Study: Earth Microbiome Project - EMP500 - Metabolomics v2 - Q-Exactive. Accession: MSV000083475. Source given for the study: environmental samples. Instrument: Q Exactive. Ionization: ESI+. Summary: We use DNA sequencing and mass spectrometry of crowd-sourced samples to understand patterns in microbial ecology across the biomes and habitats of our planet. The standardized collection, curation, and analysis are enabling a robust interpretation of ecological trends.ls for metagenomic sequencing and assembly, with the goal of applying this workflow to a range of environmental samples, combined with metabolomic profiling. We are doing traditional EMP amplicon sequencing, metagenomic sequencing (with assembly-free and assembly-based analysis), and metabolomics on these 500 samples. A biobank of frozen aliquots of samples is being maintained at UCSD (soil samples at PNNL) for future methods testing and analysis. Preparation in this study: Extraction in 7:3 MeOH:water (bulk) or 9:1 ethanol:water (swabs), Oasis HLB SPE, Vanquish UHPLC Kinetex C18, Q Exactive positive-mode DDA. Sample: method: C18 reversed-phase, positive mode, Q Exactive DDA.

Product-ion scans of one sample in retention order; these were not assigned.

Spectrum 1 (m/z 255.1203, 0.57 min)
Peak | Product m/z | Rel. Int.
:-: | :-: | :-:
1 | 255.1197 | 100
2 | 196.1165 | 7
3 | 195.1126 | 6
4 | 186.8716 | 7
5 | 110.0710 | 6
6 | 106.9572 | 6
7 | 83.9115 | 6
8 | 83.0493 | 6
9 | 57.9063 | 5

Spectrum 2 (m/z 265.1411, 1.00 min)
Peak | Product m/z | Rel. Int.
:-: | :-: | :-:
1 | 265.1408 | 100
2 | 149.1322 | 7
3 | 136.0199 | 7
4 | 129.1562 | 7
5 | 121.1015 | 9
6 | 95.0857 | 9
7 | 93.0698 | 6
8 | 81.0698 | 6
9 | 73.9273 | 5
10 | 69.0702 | 15
11 | 54.0619 | 6
12 | 50.9707 | 6

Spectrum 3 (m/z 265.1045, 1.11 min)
Peak | Product m/z | Rel. Int.
:-: | :-: | :-:
1 | 265.1049 | 100
2 | 179.1998 | 20
3 | 163.1472 | 21
4 | 146.9863 | 22
5 | 135.1171 | 24
6 | 95.0857 | 27
7 | 83.0856 | 23
8 | 73.0130 | 19
9 | 67.0542 | 19
10 | 55.9526 | 17

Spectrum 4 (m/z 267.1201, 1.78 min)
Peak | Product m/z | Rel. Int.
:-: | :-: | :-:
1 | 267.1201 | 100
2 | 215.0230 | 6
3 | 197.0123 | 13
4 | 175.8601 | 4
5 | 150.1958 | 4

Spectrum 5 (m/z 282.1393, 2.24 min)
Peak | Product m/z | Rel. Int.
:-: | :-: | :-:
1 | 282.1394 | 100
2 | 195.2164 | 8
3 | 190.1222 | 11
4 | 181.0090 | 8
5 | 96.9151 | 7

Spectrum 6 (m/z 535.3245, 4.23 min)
Peak | Product m/z | Rel. Int.
:-: | :-: | :-:
1 | 535.3193 | 100
2 | 477.2823 | 7
3 | 437.9838 | 7
4 | 419.2404 | 15
5 | 379.2088 | 9
6 | 328.9778 | 6
7 | 319.1876 | 14
8 | 251.1254 | 20
9 | 249.1463 | 10
10 | 141.0907 | 6
11 | 125.0953 | 6
12 | 107.0857 | 6

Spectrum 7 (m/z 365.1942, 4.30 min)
Peak | Product m/z | Rel. Int.
:-: | :-: | :-:
1 | 365.1930 | 100
2 | 347.2221 | 6
3 | 347.1826 | 5
4 | 209.1175 | 7
5 | 163.1120 | 5
6 | 149.0961 | 5
7 | 135.0804 | 6
8 | 127.1120 | 5
9 | 125.0961 | 7
10 | 125.0597 | 6
11 | 109.0648 | 5
12 | 107.0855 | 6
13 | 99.0440 | 6
14 | 95.0856 | 6

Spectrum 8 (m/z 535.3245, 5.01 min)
Peak | Product m/z | Rel. Int.
:-: | :-: | :-:
1 | 535.3257 | 100
2 | 393.2247 | 18
3 | 335.1813 | 19
4 | 319.1874 | 16
5 | 319.1517 | 17
6 | 309.1671 | 19
7 | 291.1955 | 19
8 | 193.1209 | 18
9 | 143.1070 | 12
10 | 125.0961 | 22
11 | 95.0855 | 13
12 | 95.0490 | 12
13 | 83.0858 | 12
14 | 81.0701 | 13

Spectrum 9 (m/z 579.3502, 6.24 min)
Peak | Product m/z | Rel. Int.
:-: | :-: | :-:
1 | 579.3519 | 100
2 | 335.2193 | 10
3 | 227.1267 | 12
4 | 189.1117 | 13
5 | 153.0907 | 10
6 | 150.1759 | 7
7 | 149.0597 | 14
8 | 125.0961 | 14
9 | 107.0854 | 17
10 | 97.1011 | 20
11 | 95.0856 | 9
12 | 83.0858 | 9
13 | 81.0699 | 8
14 | 55.0548 | 11

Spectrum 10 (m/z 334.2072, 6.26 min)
Peak | Product m/z | Rel. Int.
:-: | :-: | :-:
1 | 334.2060 | 100
2 | 308.8670 | 3
3 | 302.2106 | 3
4 | 293.2071 | 9
5 | 236.1638 | 5
6 | 221.7736 | 3
7 | 218.1538 | 11
8 | 99.0800 | 7
9 | 95.0853 | 3
10 | 93.0699 | 3
11 | 71.0857 | 11

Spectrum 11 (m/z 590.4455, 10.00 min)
Peak | Product m/z | Rel. Int.
:-: | :-: | :-:
1 | 532.6636 | 89
2 | 204.7980 | 100
3 | 86.0327 | 80

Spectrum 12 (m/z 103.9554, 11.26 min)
Peak | Product m/z | Rel. Int.
:-: | :-: | :-:
1 | 62.9295 | 100

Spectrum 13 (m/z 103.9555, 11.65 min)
Peak | Product m/z | Rel. Int.
:-: | :-: | :-:
1 | 62.9295 | 100
2 | 60.0813 | 3

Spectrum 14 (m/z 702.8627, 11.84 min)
Peak | Product m/z | Rel. Int.
:-: | :-: | :-:
1 | 430.9135 | 3
2 | 362.9261 | 15
3 | 294.9393 | 5
4 | 226.9516 | 100
5 | 158.9641 | 64
6 | 90.9767 | 55

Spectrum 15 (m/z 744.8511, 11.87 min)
Peak | Product m/z | Rel. Int.
:-: | :-: | :-:
1 | 687.2993 | 3
2 | 404.9156 | 8
3 | 336.9274 | 28
4 | 274.0964 | 3
5 | 226.9509 | 5
6 | 209.0960 | 3
7 | 200.9523 | 100
8 | 158.9637 | 4
9 | 90.9766 | 8
10 | 70.0725 | 2
11 | 68.9348 | 2
12 | 64.9778 | 57

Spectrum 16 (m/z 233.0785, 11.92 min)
Peak | Product m/z | Rel. Int.
:-: | :-: | :-:
1 | 233.0785 | 100
2 | 175.8016 | 8
3 | 164.9208 | 24
4 | 138.1602 | 6
5 | 104.1254 | 7
6 | 64.9778 | 12

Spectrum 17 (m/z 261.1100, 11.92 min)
Peak | Product m/z | Rel. Int.
:-: | :-: | :-:
1 | 261.1089 | 100
2 | 214.7646 | 10
3 | 114.9083 | 7
4 | 90.9768 | 33
5 | 57.0884 | 8

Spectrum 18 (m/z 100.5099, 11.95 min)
Peak | Product m/z | Rel. Int.
:-: | :-: | :-:
1 | 98.9613 | 3
2 | 98.0073 | 15
3 | 93.9559 | 15
4 | 90.9477 | 10
5 | 89.0020 | 30
6 | 75.9456 | 16
7 | 72.9374 | 15
8 | 59.9307 | 100
9 | 59.0609 | 8
10 | 58.9431 | 11
11 | 57.9353 | 33

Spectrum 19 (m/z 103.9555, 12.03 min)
Peak | Product m/z | Rel. Int.
:-: | :-: | :-:
1 | 99.0033 | 7
2 | 97.0077 | 100
3 | 78.9972 | 15
4 | 62.9295 | 71
5 | 60.9869 | 7

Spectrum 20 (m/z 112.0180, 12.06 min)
Peak | Product m/z | Rel. Int.
:-: | :-: | :-:
1 | 106.9629 | 16
2 | 98.0072 | 11
3 | 89.0020 | 15
4 | 88.9524 | 62
5 | 71.9405 | 3
6 | 71.9296 | 2
7 | 70.9421 | 100

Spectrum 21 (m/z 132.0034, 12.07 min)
Peak | Product m/z | Rel. Int.
:-: | :-: | :-:
1 | 122.0192 | 62
2 | 121.9661 | 39
3 | 113.9637 | 56
4 | 108.9583 | 14
5 | 99.0033 | 31
6 | 98.0072 | 7
7 | 97.0093 | 19
8 | 90.9477 | 59
9 | 90.9033 | 32
10 | 89.0020 | 12
11 | 88.0043 | 28
12 | 73.0287 | 6
13 | 72.9374 | 100
14 | 62.9295 | 49

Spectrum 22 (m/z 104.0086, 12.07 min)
Peak | Product m/z | Rel. Int.
:-: | :-: | :-:
1 | 99.0033 | 8
2 | 97.0076 | 100
3 | 78.9972 | 16
4 | 62.9295 | 45
5 | 60.9869 | 6

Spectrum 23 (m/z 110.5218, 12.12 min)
Peak | Product m/z | Rel. Int.
:-: | :-: | :-:
1 | 108.9583 | 2
2 | 97.0095 | 4
3 | 96.0093 | 9
4 | 90.9477 | 5
5 | 88.0042 | 9
6 | 87.0041 | 100
7 | 77.9989 | 12
8 | 72.9374 | 6
9 | 68.9430 | 3
10 | 68.9353 | 5

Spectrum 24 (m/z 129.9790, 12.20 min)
Peak | Product m/z | Rel. Int.
:-: | :-: | :-:
1 | 129.9790 | 5
2 | 125.9610 | 14
3 | 120.0232 | 6
4 | 113.9637 | 25
5 | 111.9683 | 8
6 | 107.9504 | 9
7 | 97.0077 | 30
8 | 96.0093 | 14
9 | 89.9399 | 5
10 | 88.9526 | 20
11 | 87.0042 | 100
12 | 77.9990 | 9
13 | 71.9296 | 8
14 | 70.9421 | 14
